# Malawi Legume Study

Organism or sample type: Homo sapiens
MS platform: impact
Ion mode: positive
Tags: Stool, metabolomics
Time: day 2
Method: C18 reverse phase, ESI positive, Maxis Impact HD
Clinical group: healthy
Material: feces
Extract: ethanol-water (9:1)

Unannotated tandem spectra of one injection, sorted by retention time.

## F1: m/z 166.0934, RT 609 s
81.0491; 11 / 82.9446; 11 / 107.0578; 7 / 123.1180; 8 / 124.0873; 100 / 125.0832; 19 / 126.0760; 21 / 148.0899; 33 / 151.9828; 6

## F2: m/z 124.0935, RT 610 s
79.0526; 50 / 83.0618; 75 / 100.9489; 39 / 107.0585; 100 / 110.0856; 68 / 121.9724; 48

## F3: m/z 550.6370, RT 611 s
90.9741; 23 / 140.0670; 35 / 158.9643; 30 / 226.9499; 83 / 296.3344; 35 / 298.3496; 100 / 299.3407; 20 / 345.2377; 27 / 387.0275; 21 / 416.9709; 19 / 483.0008; 18 / 509.0133; 26 / 534.4437; 17 / 547.8652; 24

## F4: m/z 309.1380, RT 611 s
82.9476; 54 / 90.9801; 100 / 97.0644; 67 / 145.9638; 72 / 170.9641; 49 / 170.9886; 64 / 172.9820; 54 / 174.0549; 49 / 240.9692; 62 / 243.0233; 51 / 248.1698; 67 / 293.1726; 46

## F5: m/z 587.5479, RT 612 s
158.9638; 7 / 195.0988; 8 / 200.9465; 7 / 206.1462; 8 / 216.9228; 18 / 226.9404; 10 / 280.9998; 7 / 286.9635; 9 / 348.9864; 8 / 352.8929; 11 / 541.0127; 9 / 585.4098; 7 / 585.4917; 19 / 587.5519; 100

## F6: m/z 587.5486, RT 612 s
90.9767; 8 / 104.0024; 4 / 158.9641; 4 / 184.8841; 4 / 216.9231; 11 / 217.0688; 4 / 226.9490; 11 / 252.9556; 5 / 352.8018; 4 / 420.8817; 8 / 451.1672; 4 / 518.9849; 4 / 585.4877; 6 / 587.5512; 100

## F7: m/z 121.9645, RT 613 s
121.9648; 100 / 122.0578; 8 / 122.0752; 5 / 122.0993; 30

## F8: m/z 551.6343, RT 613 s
190.0224; 3 / 216.9290; 3 / 226.9506; 7 / 278.9546; 4 / 296.3276; 12 / 298.3460; 27 / 299.3470; 4 / 345.2404; 4 / 382.9191; 4 / 487.0572; 3 / 511.0028; 3 / 524.4860; 3 / 548.9974; 5 / 551.6307; 100

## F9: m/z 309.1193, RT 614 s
90.9776; 92 / 107.9679; 100 / 172.0834; 49 / 172.9764; 88 / 174.9406; 49 / 190.9309; 59 / 240.8886; 45 / 240.9980; 41

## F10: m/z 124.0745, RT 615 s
83.0614; 100 / 120.9267; 24

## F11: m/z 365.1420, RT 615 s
90.9774; 74 / 109.0999; 5 / 158.9628; 83 / 160.9757; 8 / 175.1192; 7 / 226.9513; 100 / 227.9520; 8 / 228.9357; 5 / 228.9603; 11 / 230.9765; 6 / 232.1341; 7 / 296.9729; 10 / 344.9080; 8 / 363.1769; 18

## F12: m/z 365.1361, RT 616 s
90.9772; 88 / 135.0818; 6 / 158.9631; 55 / 160.9943; 6 / 184.8896; 13 / 185.0955; 5 / 226.9511; 100 / 227.9543; 10 / 231.0548; 11 / 250.0150; 6 / 296.9947; 6 / 298.9661; 5 / 349.1583; 6 / 365.1371; 61

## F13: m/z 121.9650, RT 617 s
80.9386; 8 / 103.9516; 4 / 121.9666; 100

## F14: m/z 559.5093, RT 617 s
90.9768; 9 / 148.0105; 6 / 163.0016; 9 / 226.9498; 31 / 269.2529; 7 / 283.9872; 6 / 314.9119; 7 / 352.9082; 6 / 371.2156; 8 / 376.2937; 8 / 394.8872; 6 / 421.2274; 7 / 554.1964; 7 / 559.5163; 100

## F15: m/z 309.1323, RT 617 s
90.9765; 21 / 158.9661; 14 / 172.9135; 10 / 172.9492; 8 / 172.9803; 14 / 196.1026; 6 / 216.9060; 5 / 226.0450; 5 / 240.9625; 5 / 263.1199; 5 / 307.1824; 5 / 309.1344; 100

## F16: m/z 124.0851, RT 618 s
82.0637; 1 / 83.0610; 4 / 102.9565; 1 / 107.0599; 1 / 124.0877; 100

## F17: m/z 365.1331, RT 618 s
80.9482; 6 / 90.9786; 77 / 158.9646; 63 / 159.9653; 5 / 184.8911; 7 / 185.8914; 6 / 193.0844; 6 / 226.9507; 100 / 227.9469; 7 / 228.0829; 6 / 252.8754; 11 / 293.1383; 5 / 320.7881; 8 / 365.1385; 94

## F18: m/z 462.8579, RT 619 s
90.9760; 59 / 91.0494; 5 / 108.9852; 5 / 120.9863; 5 / 158.9638; 61 / 173.9881; 5 / 226.9221; 4 / 226.9525; 100 / 227.9487; 6 / 260.9453; 6 / 324.9968; 7 / 326.8710; 5 / 389.1597; 4 / 393.2258; 5

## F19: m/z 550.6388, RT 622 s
90.9756; 23 / 119.0882; 20 / 158.9670; 33 / 243.9458; 24 / 297.3271; 21 / 298.3456; 100 / 299.3483; 40 / 458.3091; 19 / 481.2175; 19 / 503.8103; 22 / 505.2545; 22 / 547.3339; 23 / 548.3709; 19 / 548.6115; 26

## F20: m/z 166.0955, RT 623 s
84.0786; 5 / 124.0865; 56 / 126.0837; 8 / 149.0895; 4 / 166.0982; 100

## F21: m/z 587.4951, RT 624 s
87.9760; 27 / 90.9761; 61 / 200.9416; 21 / 216.9265; 22 / 226.9485; 100 / 268.9715; 23 / 290.9650; 21 / 317.8949; 27 / 362.9319; 30 / 382.9612; 23 / 422.9674; 21 / 529.4606; 23 / 584.4292; 29 / 587.4997; 76

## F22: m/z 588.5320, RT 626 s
216.9232; 7 / 226.9289; 8 / 226.9546; 13 / 245.0374; 9 / 248.0052; 7 / 282.2752; 6 / 352.9039; 8 / 353.9302; 7 / 353.9542; 7 / 378.3408; 7 / 585.4581; 10 / 586.4136; 7 / 586.4859; 6 / 588.5380; 100

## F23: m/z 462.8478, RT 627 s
90.9767; 100 / 137.0943; 8 / 158.9291; 7 / 158.9635; 85 / 160.9644; 6 / 195.9710; 11 / 226.9485; 82 / 227.9610; 8 / 258.0760; 6 / 300.8958; 7 / 311.0062; 8 / 321.0974; 7 / 380.9867; 9 / 461.1369; 6
